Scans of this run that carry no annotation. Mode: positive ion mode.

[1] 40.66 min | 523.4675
over 30% | 523.461; 211.157; 239.225
10 to 30% | 123.161
up to 10% | 137.104; 221.251; 269.285; 151.154; 297.310; 212.144; 192.993; 111.109; 109.126; 351.343; 125.122; 179.190; 268.084; 506.299; 194.971; 141.126; 237.993; 240.243

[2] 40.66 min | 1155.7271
over 30% | 540.590; 1097.633; 702.570; 712.432; 523.482; 713.379
10 to 30% | 1137.239; 522.547; 865.485; 756.547; 677.556; 1018.998
up to 10% | 815.645; 602.454; 806.682; 724.544; 905.271; 421.362; 341.144; 751.320; 703.345; 795.666; 671.759; 993.753; 608.555; 518.176; 623.438; 643.322

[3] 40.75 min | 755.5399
over 30% | 737.506; 184.062; 681.477; 524.561
10 to 30% | 337.311; 614.402; 696.489; 598.610
up to 10% | 663.595; 523.555; 545.266; 525.434; 601.506; 517.274; 583.355; 184.996; 231.075; 362.188; 738.125; 697.553; 443.248; 538.526; 363.352; 339.241; 569.520; 270.239; 288.277; 314.085

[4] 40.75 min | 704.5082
over 30% | 184.072
10 to 30% | 185.075; 186.076
up to 10% | 704.510; 124.999

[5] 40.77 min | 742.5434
over 30% | 525.475; 184.072
10 to 30% | 524.472; 523.468
up to 10% | 286.244; 285.241; 314.275; 313.272; 287.246; 239.235; 315.277; 95.085; 211.204; 212.208; 240.238; 109.101

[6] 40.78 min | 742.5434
over 30% | 525.446; 524.487
10 to 30% | 523.514
up to 10% | 526.404; 601.519; 184.074; 724.496

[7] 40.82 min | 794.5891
over 30% | 100.112; 184.072; 523.469
up to 10% | 338.275; 468.305; 337.271; 104.106; 313.272; 285.240; 124.999; 195.002; 339.278; 211.204; 433.230; 95.085; 434.234; 185.075; 239.236; 109.101

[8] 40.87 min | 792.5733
over 30% | 337.258
10 to 30% | 711.526; 729.516
up to 10% | 575.500; 774.653; 747.568; 313.252; 651.667; 183.998; 733.553; 607.688; 574.558; 728.720; 573.481; 775.631; 437.295

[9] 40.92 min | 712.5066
over 30% | 576.500; 394.245; 302.264
10 to 30% | 558.550; 155.151; 375.201; 264.247; 400.282; 376.326; 263.216; 393.110; 246.189; 449.306; 450.514; 184.132; 283.156; 456.266; 638.540; 320.270; 656.443; 211.198
up to 10% | 543.501; 571.334; 231.202; 527.374; 536.469; 694.529; 301.227

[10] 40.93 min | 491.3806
over 30% | 446.423; 473.403
10 to 30% | 474.392; 403.143
up to 10% | 428.248; 435.181; 297.224; 392.457; 306.320; 463.379; 455.231; 417.284; 400.905; 433.397; 432.312; 404.166; 137.140; 475.436; 270.093; 429.381; 211.018; 393.400; 447.466; 400.278; 397.378; 349.208; 165.134; 394.227

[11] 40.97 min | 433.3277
over 30% | 289.047; 275.089; 127.059; 141.044; 85.097
10 to 30% | 293.121; 307.142; 99.138
up to 10% | 148.944; 388.462; 322.838; 320.923; 415.318; 239.199

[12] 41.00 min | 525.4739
over 30% | 507.380; 240.226; 212.169; 211.139; 239.296
10 to 30% | 241.265; 213.182; 184.020; 508.434; 123.123; 137.141
up to 10% | 109.093; 467.244; 194.169; 465.300; 151.133; 221.163; 222.281; 152.077; 110.122; 193.211; 185.030; 469.157; 195.007; 125.120; 166.160; 480.473; 138.157

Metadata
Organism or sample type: Mus musculus
Preparation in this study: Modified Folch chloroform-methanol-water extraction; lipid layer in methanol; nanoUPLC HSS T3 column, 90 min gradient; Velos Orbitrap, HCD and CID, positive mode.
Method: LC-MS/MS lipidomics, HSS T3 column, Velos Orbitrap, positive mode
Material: lung
Strain: C57BL/6J
Title: Lipidomics reveals dramatic lipid compositional changes in the maturing postnatal lung
Repository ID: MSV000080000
